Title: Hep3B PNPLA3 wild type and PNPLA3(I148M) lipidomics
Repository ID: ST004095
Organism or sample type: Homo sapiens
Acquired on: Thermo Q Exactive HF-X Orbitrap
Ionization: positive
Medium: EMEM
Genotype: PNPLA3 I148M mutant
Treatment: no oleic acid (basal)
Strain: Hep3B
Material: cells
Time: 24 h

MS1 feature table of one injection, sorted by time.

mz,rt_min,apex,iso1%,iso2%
856.582,11.89,7.5e5,-,-
1556.163,11.91,4.3e6,75,43
820.607,11.91,2.2e6,46,-
818.605,11.91,1.9e6,-,-
743.603,11.91,1.3e6,-,-
1564.213,11.91,1.1e6,-,-
617.550,11.91,1.0e6,-,-
794.596,11.92,1.4e6,-,-
1457.124,11.92,9.0e5,-,-
339.289,11.94,3.6e6,-,-
570.547,11.94,2.4e6,-,-
710.559,11.94,1.5e6,-,-
367.320,11.94,1.4e6,-,-
1525.195,11.94,1.2e6,-,-
1582.177,11.94,9.2e5,93,-
813.610,11.95,6.5e6,20,-
1488.098,11.95,2.5e6,92,-
868.587,11.95,1.0e6,-,-
740.645,11.96,2.3e6,-,-
803.899,11.96,9.0e5,-,-
726.503,11.96,8.9e5,-,-
765.522,11.96,8.5e5,-,-
601.519,11.98,6.0e6,48,-
1519.148,11.98,3.3e6,72,46
1576.130,11.98,2.5e6,95,68
830.566,11.98,2.1e6,-,-
1559.088,11.98,1.2e6,120,-
651.535,11.98,1.2e6,62,-
1524.097,11.98,1.1e6,-,-
1574.116,11.98,1.1e6,-,-
716.558,11.99,3.4e6,55,-
684.202,11.99,1.5e6,-,-
760.372,11.99,1.2e6,-,-
778.597,11.99,1.1e6,-,-
1564.125,11.99,1.1e6,-,-
778.898,11.99,1.1e6,-,-
817.385,11.99,9.0e5,-,-
889.579,12.01,6.5e6,59,-
818.568,12.01,4.4e6,47,-
1512.096,12.01,4.0e6,72,92
1532.065,12.01,3.9e6,102,-
563.503,12.01,3.8e6,29,-
1550.116,12.01,3.0e6,87,99
1508.068,12.01,2.8e6,99,-
1470.052,12.01,1.3e6,93,-
302.793,12.01,8.9e5,-,-
1538.109,12.02,3.2e6,83,-
1655.110,12.02,1.5e6,111,82
911.562,12.02,1.5e6,-,-
1558.081,12.02,1.3e6,-,-
774.549,12.02,8.2e5,-,-
913.578,12.04,1.4e6,-,-
1496.068,12.04,1.1e6,147,-
674.511,12.04,1.0e6,-,-
762.362,12.04,8.3e5,-,-
1525.097,12.04,7.7e5,-,-
627.534,12.05,7.3e6,46,-
930.605,12.05,4.2e6,51,-
653.550,12.05,3.6e6,43,-
692.558,12.07,4.1e6,48,13
1536.094,12.07,3.1e6,61,-
1540.125,12.07,2.4e6,82,-
1561.100,12.07,1.3e6,68,-
762.564,12.07,1.3e6,-,-
1498.080,12.08,2.1e6,90,68
1476.097,12.08,9.3e5,-,-
720.588,12.08,7.2e5,-,-
589.519,12.09,5.1e6,38,-
790.536,12.09,3.5e6,52,-
793.593,12.09,3.1e6,-,-
752.520,12.09,1.6e6,-,-
850.559,12.09,1.0e6,55,-
1502.110,12.09,8.9e5,81,-
1522.081,12.11,1.3e6,106,-
700.527,12.11,7.6e5,-,-
713.656,12.12,3.0e6,-,-
512.415,12.12,1.1e6,-,-
765.524,12.12,8.5e5,-,-
1345.081,12.14,9.3e5,-,-
819.609,12.15,1.5e6,-,-
639.534,12.15,1.0e6,-,-
1501.095,12.15,9.8e5,-,-
792.590,12.17,6.0e6,-,-
264.268,12.17,4.6e6,25,-
576.475,12.17,2.8e6,38,-
714.659,12.17,1.3e6,-,-
1306.064,12.17,1.3e6,93,-
282.279,12.17,1.1e6,-,-
600.468,12.17,1.0e6,-,-
1565.130,12.17,9.3e5,-,-
604.538,12.17,8.2e5,-,-
490.498,12.17,6.9e5,-,-
686.201,12.17,6.2e5,-,-
502.498,12.18,4.0e6,43,-
613.519,12.18,3.8e6,51,-
1076.031,12.18,2.3e6,60,26
582.557,12.18,2.3e6,55,-
880.590,12.18,1.2e6,-,-
1332.079,12.18,9.3e5,83,-
849.620,12.18,7.4e5,-,-
1508.067,12.18,7.2e5,112,-
1635.523,12.18,6.5e5,-,-
614.483,12.20,1.8e6,-,-
1344.078,12.20,1.1e6,-,-
668.617,12.20,1.1e6,-,-
890.655,12.20,8.3e5,-,-
1370.095,12.20,7.1e5,-,-
704.631,12.20,6.6e5,-,-
591.534,12.21,1.6e6,51,-
864.575,12.21,1.6e6,74,-
841.576,12.21,8.9e5,-,-
718.646,12.21,8.6e5,-,-
693.686,12.21,6.5e5,-,-
702.651,12.22,1.1e6,-,-
617.550,12.22,6.8e5,-,-
526.520,12.24,7.7e5,-,-
888.638,12.24,7.5e5,-,-
776.543,12.25,5.2e6,45,14
681.650,12.25,5.0e6,47,-
886.632,12.25,3.4e6,-,-
918.606,12.25,2.4e6,43,-
641.550,12.25,1.5e6,65,-
643.565,12.25,9.8e5,-,-
719.608,12.25,9.0e5,56,-
728.520,12.25,7.7e5,-,-
753.532,12.25,6.6e5,-,-
657.593,12.27,1.2e6,-,-
802.560,12.28,7.1e5,-,-
887.635,12.30,2.3e6,-,-
723.602,12.30,1.6e6,46,-
667.613,12.30,1.6e6,-,-
801.610,12.30,1.5e6,-,-
699.603,12.30,1.1e6,53,-
723.510,12.30,8.1e5,-,-
653.550,12.30,7.9e5,-,-
684.611,12.30,7.0e5,-,-
685.624,12.31,7.7e6,49,13
665.598,12.31,1.4e6,-,-
702.536,12.31,1.1e6,-,-
482.405,12.31,1.1e6,36,-
496.420,12.31,8.7e5,-,-
804.551,12.31,8.0e5,-,-
438.379,12.31,7.4e5,-,-
820.580,12.33,3.2e6,54,-
729.660,12.33,1.1e6,-,-
608.525,12.33,8.9e5,-,-
704.557,12.33,8.8e5,-,-
844.584,12.34,2.7e6,58,-
577.519,12.34,1.9e6,-,-
570.457,12.34,1.8e6,33,-
745.655,12.34,1.7e6,-,-
274.274,12.34,1.3e6,-,-
848.556,12.34,9.3e5,45,-
526.431,12.36,1.6e6,-,-
540.447,12.36,1.1e6,-,-
227.070,12.36,1.1e6,-,-
246.101,12.36,8.1e5,-,-
688.521,12.36,7.7e5,-,-
823.544,12.36,7.2e5,-,-
665.655,12.37,1.8e6,48,-
628.499,12.37,1.2e6,-,-
810.530,12.37,9.8e5,-,-
707.605,12.37,8.5e5,-,-
768.590,12.39,8.4e6,51,16
742.573,12.39,1.6e6,-,-
683.608,12.39,1.4e6,-,-
828.622,12.39,1.1e6,-,-
810.511,12.39,9.7e5,-,-
854.637,12.39,8.9e5,47,-
1557.164,12.39,7.3e5,-,-
719.649,12.39,6.9e5,-,-
817.387,12.39,6.4e5,-,-
718.574,12.40,8.0e6,39,-
882.598,12.40,2.0e6,55,-
658.510,12.40,1.5e6,41,-
584.473,12.40,1.1e6,-,-
784.500,12.40,1.1e6,-,-
556.442,12.40,1.0e6,-,-
672.525,12.40,8.2e5,-,-
856.582,12.41,3.1e6,56,-
858.597,12.41,2.8e6,46,-
744.589,12.41,2.3e6,-,-
820.621,12.43,1.1e6,-,-
772.523,12.45,1.9e6,70,-
757.620,12.45,1.8e6,-,-
1570.175,12.46,4.7e6,83,-
1568.159,12.46,3.0e6,82,-
1502.115,12.46,2.8e6,97,79
1544.159,12.46,2.7e6,-,-
1465.169,12.46,1.2e6,-,-
795.570,12.47,8.3e6,-,-
932.622,12.47,4.3e6,54,-
655.565,12.47,2.9e6,-,-
1516.128,12.47,2.4e6,117,-
546.524,12.47,2.1e6,-,-
1506.141,12.47,1.9e6,92,-
1594.179,12.49,2.6e6,110,-
564.535,12.49,2.4e6,-,-
745.556,12.49,1.1e6,-,-
728.783,12.50,3.8e6,-,-
